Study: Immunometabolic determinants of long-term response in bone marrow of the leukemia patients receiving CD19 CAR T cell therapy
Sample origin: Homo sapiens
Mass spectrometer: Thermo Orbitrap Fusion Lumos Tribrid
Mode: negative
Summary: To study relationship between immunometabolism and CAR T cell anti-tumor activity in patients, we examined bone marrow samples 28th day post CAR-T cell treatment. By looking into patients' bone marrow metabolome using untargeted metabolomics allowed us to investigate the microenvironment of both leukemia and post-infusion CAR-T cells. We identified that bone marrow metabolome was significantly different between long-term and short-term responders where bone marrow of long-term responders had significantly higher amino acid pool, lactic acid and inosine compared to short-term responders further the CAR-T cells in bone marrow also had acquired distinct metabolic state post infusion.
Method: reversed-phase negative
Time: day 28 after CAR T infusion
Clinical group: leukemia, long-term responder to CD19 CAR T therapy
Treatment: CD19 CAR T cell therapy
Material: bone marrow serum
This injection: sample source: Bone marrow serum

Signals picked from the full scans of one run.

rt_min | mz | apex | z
7.51 | 214.1448 | 4.7e5 | -
7.51 | 607.2380 | 3.9e5 | -
7.51 | 199.0976 | 3.1e5 | -
7.51 | 375.1197 | 2.7e5 | -
7.51 | 431.2290 | 1.8e5 | -
7.52 | 543.2811 | 2.3e5 | -
7.52 | 143.1078 | 6.4e5 | -
7.52 | 367.1397 | 2.6e5 | -
7.53 | 289.0752 | 2.0e5 | -
7.54 | 329.1907 | 2.1e5 | -
7.55 | 453.1568 | 2.9e5 | 1
7.56 | 541.2654 | 6.9e5 | 1
7.56 | 255.1139 | 3.4e5 | -
7.57 | 629.1189 | 1.9e5 | -
7.59 | 462.1773 | 1.1e6 | 1
7.59 | 483.2602 | 1.7e5 | -
7.60 | 296.0853 | 1.0e6 | -
7.60 | 222.0485 | 3.2e5 | -
7.61 | 162.9988 | 3.2e5 | -
7.62 | 593.2585 | 2.6e5 | -
7.62 | 313.1196 | 2.1e5 | -
7.62 | 375.1197 | 3.8e5 | -
7.62 | 257.1395 | 3.1e5 | -
7.62 | 509.2754 | 3.0e5 | -
7.62 | 383.1346 | 3.0e5 | -
7.62 | 273.1343 | 1.7e5 | -
7.64 | 226.9949 | 7.4e5 | -
7.64 | 206.9886 | 5.5e5 | -
7.64 | 188.9980 | 3.2e5 | -
7.64 | 196.9844 | 2.5e5 | -
7.64 | 142.9926 | 2.4e5 | -
7.65 | 219.8454 | 2.3e5 | -
7.65 | 229.8743 | 2.1e5 | -
7.65 | 247.1371 | 1.9e5 | -
7.66 | 387.1847 | 5.8e5 | 1
7.67 | 494.1935 | 7.1e5 | -
7.67 | 768.3815 | 5.1e5 | 1
7.67 | 171.1027 | 3.4e5 | -
7.68 | 261.0156 | 3.2e5 | -
7.69 | 541.2655 | 1.1e6 | 1
